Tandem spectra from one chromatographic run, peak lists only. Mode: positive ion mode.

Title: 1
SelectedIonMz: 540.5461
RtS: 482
data:
  540.5460: 100
  538.5547: 5
  538.5223: 4
  537.2678: 3
  389.2152: 2
  387.2000: 2
  373.0984: 2
  357.0554: 2
  355.0600: 3
  336.9215: 2
  312.2882: 4
  311.2821: 8
  300.0483: 2
  284.8031: 3
  284.2517: 3
  283.2568: 4
  282.2673: 9
  281.2886: 4
  264.2537: 6
  263.2101: 2
  256.2480: 8
  223.0476: 3
  213.0071: 2
  200.9349: 7
  185.8715: 5
  184.8710: 12

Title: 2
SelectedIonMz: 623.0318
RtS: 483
data:
  623.0316: 100
  558.0147: 22
  541.0076: 8
  540.0040: 72
  477.9852: 26
  475.9900: 14
  457.9780: 3
  455.9829: 12
  415.9666: 8
  413.9713: 10
  393.9639: 13
  351.9511: 4
  331.9439: 8
  329.9492: 4
  289.9319: 4

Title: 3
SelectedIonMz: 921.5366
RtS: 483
data:
  921.5325: 11
  905.5142: 5
  904.5285: 5
  903.5207: 11
  646.2278: 6
  645.2313: 16
  644.2366: 23
  643.2307: 33
  642.2262: 10
  628.2237: 8
  627.2210: 45
  626.2246: 43
  625.2201: 100
  593.1935: 7
  552.2734: 4

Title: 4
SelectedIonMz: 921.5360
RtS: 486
data:
  921.5308: 12
  906.5333: 4
  905.5242: 5
  904.5176: 5
  903.5202: 12
  646.2328: 6
  645.2338: 15
  644.2310: 23
  643.2320: 45
  642.2243: 9
  628.2244: 9
  627.2240: 37
  626.2220: 42
  625.2201: 100
  593.1941: 6
  551.2621: 5

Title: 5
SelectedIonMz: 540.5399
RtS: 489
data:
  540.5462: 100
  538.5273: 20
  484.4914: 6
  355.0558: 7
  311.2813: 13
  284.8080: 6
  284.2810: 12
  283.2581: 9
  282.2680: 23
  281.2825: 4
  281.2524: 5
  264.2553: 8
  256.2453: 15
  244.8263: 4
  225.0306: 6
  200.9355: 14
  185.8688: 5
  184.8704: 35

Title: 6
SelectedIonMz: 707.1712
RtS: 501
data:
  707.1713: 100
  663.4561: 3
  367.3656: 1
  357.0636: 3
  356.0616: 2
  355.0636: 1
  346.7838: 2
  341.0077: 1
  339.1810: 2
  299.0483: 1
  293.1258: 1
  285.7974: 2
  282.2669: 1
  243.0416: 1
  226.9356: 1
  225.0364: 1
  224.0503: 2
  200.9355: 4
  184.8682: 4
  162.8839: 1
  107.9431: 1
  80.9186: 1

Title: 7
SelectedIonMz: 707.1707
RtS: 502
data:
  707.1705: 100
  704.4835: 1
  551.4776: 1
  446.7053: 1
  432.0792: 1
  373.0922: 1
  361.0063: 1
  360.0252: 1
  359.0140: 1
  358.0520: 1
  357.0570: 2
  356.0591: 1
  355.0607: 1
  342.7622: 1
  301.0454: 1
  299.0503: 1
  284.8012: 2
  282.8787: 1
  281.0361: 1
  227.0271: 1
  226.9349: 1
  226.0230: 1
  225.0420: 1
  200.9325: 1
  184.8684: 1
  167.0359: 1
  73.0149: 1

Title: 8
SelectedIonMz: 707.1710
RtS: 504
data:
  707.1718: 100
  704.6929: 3
  567.4301: 3
  468.7868: 3
  446.7032: 7
  410.7581: 4
  371.0871: 3
  360.0170: 4
  357.0608: 3
  346.7762: 10
  344.7627: 3
  342.7665: 3
  339.1800: 3
  324.2826: 3
  268.9822: 3
  216.9038: 4
  200.9368: 8
  184.8692: 15
  107.9396: 4
  80.9190: 5

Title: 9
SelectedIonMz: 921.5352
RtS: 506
data:
  921.5344: 14
  905.5264: 6
  904.5291: 5
  903.5203: 9
  646.2329: 6
  645.2325: 16
  644.2352: 18
  643.2328: 43
  642.2288: 9
  628.2239: 14
  627.2200: 37
  626.2247: 39
  625.2229: 100
  593.1945: 7

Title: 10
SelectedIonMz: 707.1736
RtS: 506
data:
  707.1719: 100
  705.4705: 6
  629.5630: 5
  572.0214: 6
  474.3849: 9
  446.7207: 7
  357.0612: 6
  355.0586: 5
  346.7811: 6
  341.2066: 6
  339.1872: 5
  320.8560: 7
  286.8060: 6
  284.8012: 9
  247.0282: 5
  184.8695: 12
  158.9451: 5

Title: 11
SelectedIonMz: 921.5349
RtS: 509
data:
  921.5375: 11
  905.5211: 5
  904.5255: 6
  903.5221: 12
  645.2294: 15
  644.2365: 15
  643.2314: 42
  642.2257: 8
  628.2247: 11
  627.2192: 40
  626.2251: 47
  625.2210: 100
  595.1978: 4
  593.1957: 7
  583.2094: 6

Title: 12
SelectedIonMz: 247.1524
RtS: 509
data:
  192.0598: 6
  169.9474: 5
  165.0930: 9
  149.0678: 9
  148.0657: 36
  127.0291: 5
  124.0621: 100
  107.0334: 14
  83.0336: 5

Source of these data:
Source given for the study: Rivulariaceae
Acquired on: maXis
Run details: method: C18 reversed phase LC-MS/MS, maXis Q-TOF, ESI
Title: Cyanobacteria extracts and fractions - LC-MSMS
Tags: Rivulariaceae, Cyanobacteria
